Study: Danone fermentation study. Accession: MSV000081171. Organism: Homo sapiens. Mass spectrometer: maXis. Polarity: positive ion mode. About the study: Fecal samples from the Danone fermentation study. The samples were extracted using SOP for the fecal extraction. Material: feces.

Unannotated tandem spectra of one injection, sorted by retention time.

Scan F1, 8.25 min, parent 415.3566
mz,intensity
82.9418,9
95.0849,8
106.9168,7
111.1135,7
119.0850,13
121.0792,7
132.9956,10
135.1165,9
140.9632,7
143.0823,7
145.1025,15
152.1542,7
163.1118,16
184.1189,8
272.2183,7
315.1001,10
339.3078,7
357.2985,7
397.3307,8
413.2795,11
413.3249,7
415.3618,100

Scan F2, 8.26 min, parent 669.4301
mz,intensity
87.0436,10
90.9770,5
200.1215,3
203.1240,2
214.1413,2
226.9493,3
287.1821,2
362.9247,2
400.9032,2
430.9101,2
599.4261,17
600.4333,6
601.4405,3
621.3944,3
622.4130,2
646.4293,2
666.8944,2
666.9514,8
667.0795,2
667.4544,14
667.5242,2
669.4325,100

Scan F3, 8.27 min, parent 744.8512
mz,intensity
99.0801,10
117.0910,6
157.1241,10
186.1228,6
205.0420,5
226.9491,25
233.1774,10
299.2332,5
360.2551,7
363.9038,5
446.2860,5
447.2943,9
505.3347,5
600.4069,5
667.7595,6
668.7214,6
673.3418,6
681.4566,5
713.8521,5
720.4882,5
737.5284,6
744.8489,100

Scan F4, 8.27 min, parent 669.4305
mz,intensity
81.0315,4
87.0439,7
90.9783,2
214.1289,1
332.9439,1
338.0415,1
343.2016,1
359.2236,1
362.9281,1
597.4622,1
599.4280,9
600.4316,3
621.4098,2
646.4229,2
646.9225,1
647.4320,2
666.4697,1
666.9539,6
667.3206,1
667.4550,9
667.5278,1
669.4305,100

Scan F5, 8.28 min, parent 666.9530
mz,intensity
81.0329,24
87.0436,60
99.0766,12
226.9537,20
229.1443,31
258.1635,20
261.1836,13
267.9713,15
283.2638,21
316.2036,18
319.2088,14
337.1051,18
559.3885,14
599.4227,57
600.4294,24
621.4063,14
623.6029,13
646.4268,31
646.9260,18
663.4622,14
664.3970,14
666.9559,100

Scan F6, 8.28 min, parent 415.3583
mz,intensity
97.1029,7
99.0793,8
123.1145,9
147.1158,14
158.9559,7
170.0260,6
173.1361,9
175.1159,6
199.1454,9
217.0415,6
231.0617,8
279.1645,8
289.2385,7
327.3033,8
334.1780,8
350.8906,8
355.3036,6
370.0563,8
379.3247,6
382.3558,8
413.3285,33
415.3526,100

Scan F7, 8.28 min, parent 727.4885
mz,intensity
117.0964,5
226.9536,6
243.1553,7
320.2271,4
337.1022,7
338.1031,6
360.7577,5
501.2658,4
524.8136,5
525.3850,6
563.3859,5
574.8634,4
600.4273,7
622.4178,5
670.6693,5
677.4518,7
717.1218,5
725.0155,8
725.4996,7
725.8339,5
725.9406,5
727.4911,100

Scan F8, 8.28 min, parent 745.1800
mz,intensity
81.0688,5
117.0909,7
131.0279,5
175.1320,5
186.1201,5
302.1945,6
305.8747,7
362.9310,6
389.2486,6
472.9053,7
505.3267,7
526.8776,6
575.3020,6
706.7361,6
708.6033,6
735.9058,6
742.5167,6
742.8550,8
743.1783,7
743.4680,6
743.5223,8
745.1817,100

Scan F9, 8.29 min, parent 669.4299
mz,intensity
87.0438,10
90.9759,1
200.1177,2
226.9501,2
229.1374,2
241.0993,1
316.7180,1
357.1964,1
409.7546,1
594.8671,1
599.3766,1
599.4272,5
600.4240,1
646.4293,2
646.9259,2
665.9650,1
666.8928,1
666.9519,13
667.1235,1
667.4026,2
667.4530,8
669.4291,100

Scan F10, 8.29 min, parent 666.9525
mz,intensity
81.0312,8
87.0446,28
158.9675,14
184.8853,13
200.9552,8
203.1284,18
215.1767,8
216.9229,8
226.9492,21
229.1401,10
258.1653,9
311.2938,11
343.1919,8
371.2330,9
399.2353,12
414.2689,9
599.4329,34
624.4378,9
646.4295,9
647.4248,9
663.4487,8
666.9578,100

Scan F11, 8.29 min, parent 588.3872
mz,intensity
80.9472,7
89.0587,7
115.0748,7
137.0564,8
157.1195,8
211.1271,8
216.8964,7
219.0239,7
252.8695,11
262.1519,7
331.2482,6
333.0992,7
369.2195,7
413.2531,9
469.3300,10
471.2661,7
546.0802,7
585.4297,9
585.4675,16
585.9194,15
586.3973,25
588.3880,100

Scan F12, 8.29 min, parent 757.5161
mz,intensity
175.0345,3
184.0772,7
200.1240,4
226.9514,7
244.1625,3
268.2157,4
335.8739,4
365.1357,31
366.1365,6
371.2414,4
395.3263,3
447.3092,4
488.8728,3
518.4927,4
556.9880,3
670.4593,3
728.4977,6
728.9939,5
754.5057,3
755.0444,5
755.5541,9
757.5227,100

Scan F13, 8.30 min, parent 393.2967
mz,intensity
120.9800,5
142.9487,6
148.9993,17
149.0250,56
158.9612,7
167.0338,58
189.9954,5
205.0780,7
211.0110,5
212.8684,9
230.9891,7
236.0910,7
255.0572,7
255.0878,9
294.1082,7
315.3820,6
339.1547,8
346.6989,6
346.7882,10
391.2691,9
391.3385,6
393.3006,100

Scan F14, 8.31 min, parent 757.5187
mz,intensity
117.0919,5
135.0032,6
157.1018,2
184.8934,4
226.9518,6
255.1608,2
310.1323,3
313.1973,2
337.1003,2
352.7986,3
364.9883,3
365.1355,37
366.1403,10
366.9389,2
699.5629,3
728.4976,2
753.5414,3
755.0316,7
755.1569,3
755.5438,5
755.5729,6
757.5214,100

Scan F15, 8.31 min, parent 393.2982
mz,intensity
113.1335,6
149.0239,76
150.0235,13
158.9412,7
158.9576,4
164.9265,4
167.0323,18
173.1339,6
198.9804,7
226.9541,6
261.0947,5
272.0920,6
279.1638,6
295.1452,4
308.6901,5
333.1001,4
353.8226,4
365.0927,5
391.1997,5
391.2475,5
391.3151,4
393.2962,100

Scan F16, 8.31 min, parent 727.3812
mz,intensity
87.0437,3
117.0975,3
157.1039,3
189.0822,2
216.9282,4
222.9479,3
248.8531,3
251.0825,3
279.1999,3
302.7045,2
309.2216,2
320.8708,2
332.0859,2
337.1031,100
338.1135,19
413.2776,3
445.2751,2
456.8358,3
663.4941,3
711.8247,2
724.9751,4
725.5264,11

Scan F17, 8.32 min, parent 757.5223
mz,intensity
117.0898,3
175.1309,1
184.0752,1
184.8897,1
215.1391,1
218.9124,2
226.9534,1
233.1741,2
365.1352,8
366.1366,4
420.8677,1
466.2845,1
485.2672,2
545.3669,1
563.3784,1
582.7939,1
729.0192,1
747.5458,1
753.5280,1
755.0360,3
755.5541,6
757.5192,100

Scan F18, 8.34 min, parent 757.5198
mz,intensity
99.0794,1
117.0603,1
117.0890,2
175.1363,1
184.0739,1
184.8839,1
211.0031,1
215.1464,2
226.9541,1
233.1778,1
234.1750,1
239.7625,1
244.1625,2
264.9324,1
365.1340,3
429.2813,1
563.3810,1
754.5160,2
755.0392,5
755.1750,1
755.5407,5
757.5195,100

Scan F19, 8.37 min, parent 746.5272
mz,intensity
117.0902,38
175.1325,16
184.8898,5
186.1292,8
215.1417,16
226.9516,11
233.1780,9
244.1707,9
351.7377,5
371.2412,7
389.2525,5
447.2926,5
472.8971,7
496.3255,5
621.4203,8
737.4964,10
743.5414,14
743.8664,6
744.1786,11
744.4948,6
744.8487,100
746.5249,7

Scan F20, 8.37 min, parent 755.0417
mz,intensity
81.0309,17
117.0933,26
157.1054,14
158.9611,13
175.1332,18
184.8922,14
226.9478,45
243.9416,22
292.9725,14
337.1038,29
365.1367,28
437.1889,31
465.2989,14
503.3062,14
563.3768,23
615.5229,14
699.9228,17
750.6448,14
752.4308,21
752.5345,25
753.5273,17
755.0399,100

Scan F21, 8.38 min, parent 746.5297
mz,intensity
81.0316,10
99.0796,8
117.0911,38
175.1332,13
186.1264,15
215.1460,19
226.9474,9
233.1714,10
244.1674,12
245.1642,7
273.1865,14
291.2165,12
302.2057,9
302.7130,8
325.2142,7
389.2560,9
505.3276,8
743.1924,8
743.5222,8
743.8693,11
744.4930,19
744.8444,100

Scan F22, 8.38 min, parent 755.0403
mz,intensity
92.0085,20
115.0733,32
117.0916,65
175.1318,31
186.1260,38
244.1623,26
273.1882,38
331.2388,16
344.0426,18
362.4457,19
365.1359,25
447.3028,23
480.8635,19
505.3325,24
541.8533,18
563.3770,21
735.5149,23
746.5157,31
751.5208,25
752.4208,21
753.5396,42
755.0439,100

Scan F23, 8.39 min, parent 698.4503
mz,intensity
87.0447,11
102.1060,2
158.9660,4
184.8877,2
186.9099,3
200.1208,3
226.9497,16
258.1685,3
287.6978,3
311.2902,3
337.1150,3
365.1401,6
399.2459,3
430.9135,3
662.8254,2
675.9641,2
695.4427,3
695.5464,4
695.9668,15
696.4047,2
696.4788,9
698.4514,100

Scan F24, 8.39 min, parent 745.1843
mz,intensity
115.0745,6
117.0901,10
175.1312,7
186.1214,15
215.1446,7
226.9496,9
233.1777,6
244.1675,4
273.1968,6
302.1993,6
320.8663,5
336.9273,6
447.2932,11
496.3275,5
505.3249,5
545.3733,5
679.4597,5
681.4734,4
737.5089,8
742.5165,8
743.5288,13
745.1766,100

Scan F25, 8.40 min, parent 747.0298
mz,intensity
115.0733,3
117.0907,16
158.9642,3
175.1333,7
186.1252,11
233.1758,4
363.9249,3
439.7997,3
503.3132,3
505.3407,4
540.8738,3
545.3726,3
557.6620,3
621.4243,6
680.4691,5
743.5281,5
743.8693,4
744.1705,3
744.5219,6
744.8479,76
745.1797,100
745.5162,75

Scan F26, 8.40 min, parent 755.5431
mz,intensity
117.0879,56
159.1415,17
175.1279,19
186.1244,18
216.9210,25
291.2153,22
331.7289,15
337.1090,19
353.1797,16
388.8471,29
389.2503,27
418.2892,34
447.2903,32
634.7373,15
677.7242,27
746.5181,20
751.2584,18
751.5527,16
753.5094,21
753.5532,21
753.6746,22
755.5465,100

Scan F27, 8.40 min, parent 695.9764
mz,intensity
81.0315,56
87.0434,100
166.0903,30
200.0920,29
210.9630,33
216.9252,47
226.9565,42
227.9611,27
327.0486,30
333.1953,32
337.1081,44
430.9159,35
433.9361,39
446.7180,52
488.8664,37
675.4463,73
676.4556,41
680.4792,35
692.3531,29
692.5954,28
693.4720,89
694.0027,32

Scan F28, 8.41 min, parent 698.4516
mz,intensity
87.0430,4
117.0898,1
158.9608,2
159.1319,2
226.9505,5
311.2962,1
355.2438,1
362.9353,1
430.9182,1
449.6666,1
475.2847,1
625.8835,1
646.4019,1
666.8289,1
675.4404,2
675.9568,3
694.7450,1
695.5332,2
695.9679,13
696.4726,8
696.5521,1
698.4520,100

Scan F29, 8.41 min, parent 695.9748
mz,intensity
87.0445,82
117.0874,28
184.1710,22
203.1297,39
216.9231,38
226.9493,75
352.9015,25
354.8082,23
417.2483,28
420.8810,26
420.9018,28
554.5606,25
647.4027,28
650.4216,28
665.9167,24
675.0200,22
675.4402,74
675.9573,53
676.4576,26
693.4567,36
693.5046,35
695.9816,100

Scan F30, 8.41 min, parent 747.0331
mz,intensity
99.0810,4
117.0858,4
175.1255,5
186.1244,4
215.1481,5
226.9507,5
302.2060,4
313.1948,3
331.2260,3
389.2545,5
438.2932,4
505.3422,5
621.4273,4
679.4654,3
743.5204,6
743.5791,3
744.1687,5
744.5056,5
744.8442,71
745.1802,100
745.4462,7
745.5162,56

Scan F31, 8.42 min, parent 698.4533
mz,intensity
81.0338,1
87.0428,6
88.0468,2
200.1237,2
203.1300,2
216.9189,1
226.9542,4
272.9807,1
291.2300,1
300.8135,1
314.1724,1
429.7865,1
498.9079,1
675.4524,4
675.9510,1
676.4496,2
676.9526,2
695.4904,2
695.9764,11
696.4716,9
696.5558,1
698.4532,100

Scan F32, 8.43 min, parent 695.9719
mz,intensity
87.0442,74
99.0405,12
115.0746,14
184.8913,31
203.1300,20
216.9224,24
226.9483,24
256.1660,13
257.8970,16
337.0998,15
352.8429,12
387.2383,13
422.8743,13
484.8534,17
533.3346,12
675.4524,22
675.9535,39
676.4432,19
676.4815,15
692.4455,15
694.0067,28
695.9731,100

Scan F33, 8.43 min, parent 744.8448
mz,intensity
115.0731,6
117.0883,10
175.1328,8
184.8930,6
186.1210,13
215.1453,8
226.9564,5
233.1767,9
235.1623,4
244.1664,7
325.2257,5
389.2481,4
467.3092,6
496.3327,6
505.3281,6
525.8617,5
737.5048,4
738.5004,5
742.5264,5
742.9948,4
743.1992,6
744.8419,100

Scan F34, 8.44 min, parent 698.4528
mz,intensity
87.0432,8
158.9642,3
183.0654,1
184.8855,1
203.1316,2
226.9491,4
229.1607,1
258.1671,2
399.2362,2
535.3195,1
591.3853,1
623.8448,1
646.9313,1
647.1071,1
675.4382,3
675.9441,3
680.1983,1
695.5377,1
695.9784,7
696.4717,10
696.5438,1
698.4520,100

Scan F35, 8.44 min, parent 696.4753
mz,intensity
87.0434,67
113.0617,15
200.9503,12
203.1268,40
216.9302,15
226.9512,31
229.1437,16
287.1857,15
311.1712,16
316.2055,18
341.1943,16
451.2733,13
646.4214,13
647.3917,14
675.4438,41
675.9583,20
676.4772,17
676.9497,16
691.4146,12
693.4877,15
693.5372,15
696.4739,100

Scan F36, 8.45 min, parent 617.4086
mz,intensity
99.0806,5
177.1146,4
184.0960,4
205.0463,3
206.1400,5
226.9346,3
294.8782,3
337.1059,3
353.2911,3
417.2403,4
453.3158,4
485.3037,3
545.2927,4
583.3770,3
594.4030,3
614.4055,3
614.9302,10
615.1299,4
615.4450,12
615.5001,3
615.5815,8
617.4092,100

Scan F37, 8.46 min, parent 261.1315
mz,intensity
147.0810,9
149.0603,7
173.1022,7
179.0923,7
206.1165,5
233.1363,13
245.1576,15
261.1277,100

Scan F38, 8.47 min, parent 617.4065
mz,intensity
90.9781,2
99.0794,2
101.0939,2
152.0821,2
177.1216,3
184.8848,3
297.2184,2
313.1975,3
316.9633,2
337.1033,4
410.8326,2
430.9062,2
482.9071,2
551.2285,2
572.8549,2
594.4083,4
610.0295,3
614.4799,3
614.9285,11
615.4282,8
615.5730,3
617.4094,100

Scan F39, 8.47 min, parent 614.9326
mz,intensity
99.0800,50
157.1224,11
184.8845,14
215.1645,11
250.8775,13
261.7111,13
264.1855,11
284.9602,13
285.1748,11
351.2493,13
401.8997,13
426.8194,13
537.3611,13
550.6871,13
589.3900,11
599.8252,13
611.1970,17
611.3820,41
611.8901,100
612.3973,31
613.4200,23
614.9293,31

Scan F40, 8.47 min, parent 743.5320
mz,intensity
175.1154,34
226.9518,100
233.1783,32
273.1731,34
305.8679,31
325.2264,38
389.2505,33
409.2614,36
438.2862,38
467.3058,41
467.3346,34
505.3363,32
525.3483,35
553.3640,37
603.4045,44
679.4586,45
730.2723,45
737.5029,39
738.5090,67
739.6408,33
741.4957,59
741.5598,47

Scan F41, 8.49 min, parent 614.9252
mz,intensity
87.0477,48
158.9660,28
177.1150,28
184.8896,73
206.1401,34
226.9539,33
276.9451,26
285.9216,27
516.3154,27
522.7885,26
527.3410,30
585.3904,27
594.4042,47
595.4178,45
596.0654,31
596.3667,32
611.4091,77
611.6554,28
611.8887,100
612.4098,61
612.9131,65
614.9288,61

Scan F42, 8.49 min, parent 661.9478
mz,intensity
81.0368,10
87.0428,12
99.0833,7
128.9536,10
175.1326,7
184.8846,19
252.8727,13
293.7078,9
324.7972,8
328.0779,11
333.7299,10
345.7979,7
372.2409,8
409.2603,8
456.8525,8
495.2761,9
513.5265,8
524.8604,7
594.8420,8
659.4597,10
659.5137,12
661.9496,100

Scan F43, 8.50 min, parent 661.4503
mz,intensity
157.1193,6
158.9633,6
184.8845,9
206.1409,11
226.9503,17
228.8128,6
233.0739,8
247.8204,5
252.8751,11
320.8727,7
326.8777,6
337.1028,6
388.8460,6
456.8053,6
456.8457,6
524.8228,6
613.3124,6
658.5015,8
658.7706,5
658.9902,7
659.5025,9
661.4573,100

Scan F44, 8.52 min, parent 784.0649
mz,intensity
90.9775,22
117.0906,13
175.1360,14
184.0698,19
226.9544,33
282.6948,14
366.1530,11
447.2881,15
473.7796,12
545.3674,13
621.4249,18
658.2523,12
704.8102,12
738.5279,14
775.5366,23
776.0591,16
780.4754,12
781.5095,12
781.5776,33
782.4333,14
782.5308,16
784.0656,100

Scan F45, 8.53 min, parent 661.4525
mz,intensity
81.0309,2
87.0451,3
99.0805,4
148.9822,2
157.1263,3
184.8890,3
185.8913,4
235.1595,3
261.1432,2
293.7057,2
347.7783,2
355.2579,2
456.8286,4
507.4559,3
535.9649,2
607.1771,2
640.0739,2
658.2567,2
658.4034,2
659.4553,5
659.4935,3
661.4512,100

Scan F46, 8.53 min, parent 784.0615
mz,intensity
87.0468,52
117.0908,73
118.0927,33
158.9651,27
175.1301,43
184.0749,44
184.8901,65
186.1214,32
226.9483,54
302.2127,37
331.2010,32
353.9839,35
362.9290,27
447.2943,31
505.3315,29
622.4254,29
777.5648,30
780.5127,27
780.6381,40
781.5250,28
782.0533,27
784.0640,100

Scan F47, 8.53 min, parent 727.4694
mz,intensity
87.0442,7
108.0858,7
123.9461,5
137.1034,12
215.1447,6
216.9226,5
226.9490,10
229.1411,12
233.1815,6
264.1912,5
337.0999,6
339.2885,5
588.8810,5
592.8094,8
660.4843,5
698.4711,5
704.4697,8
724.8166,6
724.9980,19
725.4986,17
725.8181,6
727.4698,100

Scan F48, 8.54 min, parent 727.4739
mz,intensity
87.0429,8
117.0884,3
137.1060,3
166.1272,6
203.1263,3
226.9504,7
229.1424,2
233.1735,3
302.8029,3
320.8657,4
337.1110,6
524.8185,3
592.8198,3
685.4325,3
705.4781,3
724.5192,6
724.8130,4
725.0038,12
725.4999,12
725.5761,4
725.8391,6
727.4733,100

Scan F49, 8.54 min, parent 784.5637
mz,intensity
99.0769,15
117.0875,41
158.9650,13
175.1323,14
184.0759,13
226.9498,18
233.1753,22
252.8715,16
255.1596,16
291.2268,13
313.1999,16
331.2049,14
337.1089,15
371.2382,17
389.2654,20
503.3186,13
505.3390,25
621.4063,16
775.5659,22
781.5329,15
782.7977,21
784.5686,100

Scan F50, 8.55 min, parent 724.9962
mz,intensity
87.0438,100
115.0725,26
137.1006,22
158.9641,23
187.1226,23
226.9753,22
229.1486,48
247.8293,29
252.8724,23
258.1619,35
283.1533,33
337.0984,32
352.8972,23
495.3061,25
630.8414,25
675.4550,52
681.9589,25
704.4706,41
704.9794,61
705.4730,35
721.4816,34
724.9866,94

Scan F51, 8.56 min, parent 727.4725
mz,intensity
81.0311,2
87.0430,7
157.1187,2
200.9501,1
215.1467,2
216.9273,2
252.8748,2
287.1897,1
287.6860,2
320.8551,3
337.1074,2
420.8816,2
675.9589,1
698.9494,1
704.4694,4
704.9634,3
724.4904,2
724.9993,13
725.4976,7
725.8400,2
725.8915,1
727.4763,100

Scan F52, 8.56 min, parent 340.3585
mz,intensity
83.0779,3
88.0740,5
97.0924,5
128.0984,4
139.1123,4
152.1499,5
153.0390,5
154.1302,4
163.0738,13
237.2327,3
270.2796,4
321.3156,5
322.1852,4
322.2947,4
338.1155,23
338.2562,3
338.3469,9
340.3595,100

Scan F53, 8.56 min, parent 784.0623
mz,intensity
117.0939,19
175.1322,34
184.0737,28
184.8880,13
186.1227,19
200.9523,12
226.9534,12
273.1872,26
331.2128,21
337.1099,22
445.2907,14
447.2938,13
487.3220,14
563.3722,16
573.4240,12
695.0376,12
775.5476,15
776.0331,14
779.5347,11
781.5129,14
781.5798,26
784.0623,100

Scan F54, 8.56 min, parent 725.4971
mz,intensity
87.0474,37
137.1046,31
200.1210,23
229.1480,44
233.1682,17
273.1859,21
299.1504,22
323.2428,17
387.2338,16
420.8846,16
422.8795,20
489.2974,18
639.0873,19
675.9549,17
704.4902,68
704.9537,45
705.4783,17
721.4883,17
722.5195,39
723.1470,20
723.5019,18
725.4995,100

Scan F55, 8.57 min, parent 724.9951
mz,intensity
87.0439,79
117.0919,27
200.9540,14
203.1300,27
216.9196,13
226.9496,14
258.1613,15
313.1969,20
341.1882,14
371.2475,20
376.2556,14
388.8541,13
399.2459,16
524.8387,14
646.4274,13
704.4772,25
704.9590,22
705.4791,37
721.4534,18
721.5063,15
722.5076,14
725.0054,100

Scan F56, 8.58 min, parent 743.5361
mz,intensity
87.0441,31
117.0947,60
158.9574,44
184.8853,36
414.3096,29
437.7895,28
447.3142,26
467.8075,39
496.3480,46
525.8530,44
554.3785,46
584.8891,28
621.4197,50
679.4620,30
712.3998,30
737.5217,45
737.8478,30
739.5795,42
740.6708,32
741.4854,100
741.9329,30
741.9956,77

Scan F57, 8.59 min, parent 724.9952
mz,intensity
87.0442,47
137.1131,7
184.8862,9
203.1308,10
216.9220,8
226.9494,7
232.8646,6
233.1748,13
320.8663,6
341.1923,6
352.8068,6
524.8279,7
704.4825,19
704.9767,15
705.8109,6
722.4491,7
722.5068,9
722.5786,6
723.0086,6
723.4799,6
724.9955,100

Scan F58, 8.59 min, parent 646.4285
mz,intensity
90.9762,10
157.1196,5
177.1170,5
204.1638,8
206.1015,6
219.0464,6
226.8700,4
226.9318,6
270.9778,4
294.1987,5
297.2108,5
310.1264,5
337.1057,29
371.2358,5
509.2006,5
526.7048,6
623.4357,10
624.4083,4
643.4475,7
643.9470,6
644.4465,9
646.4280,100

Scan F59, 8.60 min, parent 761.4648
mz,intensity
121.9866,11
158.9639,12
184.0728,35
184.8872,11
185.1254,13
204.1568,30
216.9250,12
226.9530,36
337.1080,14
727.1839,13
727.4666,100
727.9745,44
728.4742,45
728.9887,21
745.1907,12
757.4642,12
757.5097,35
758.0168,44
758.3510,12
758.5201,34
758.5775,18
758.9903,13

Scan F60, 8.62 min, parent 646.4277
mz,intensity
81.0308,5
99.0793,6
117.0910,4
158.9617,3
181.0490,2
184.8848,6
184.9796,3
200.9504,3
206.1396,6
226.9510,3
252.8790,3
302.7250,4
337.1039,22
365.1421,2
410.8609,2
514.8861,2
600.6677,3
643.4810,3
643.9496,5
644.4468,6
644.6536,3
646.4286,100

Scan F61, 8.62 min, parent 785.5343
mz,intensity
87.0433,9
90.9808,8
117.0905,6
131.0329,4
184.0746,6
184.8890,11
226.9530,11
243.9414,7
337.1025,13
365.1369,15
389.2502,7
418.3063,5
445.2774,4
468.8072,4
505.3330,8
680.4926,5
739.9589,5
744.8383,8
745.8449,5
781.5721,6
783.5858,14
785.5333,100

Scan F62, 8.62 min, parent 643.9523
mz,intensity
81.0313,15
115.0738,26
132.9893,25
162.9758,14
182.8950,15
184.8904,16
186.8864,17
200.9492,33
346.7907,20
422.8389,14
532.7382,18
594.7291,15
594.9138,18
611.8909,21
612.8737,14
623.4347,18
640.3339,19
640.4042,49
640.9088,100
641.4116,32
641.4879,27
641.9215,22

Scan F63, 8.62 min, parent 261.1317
mz,intensity
121.0639,4
259.1096,4
261.1303,100
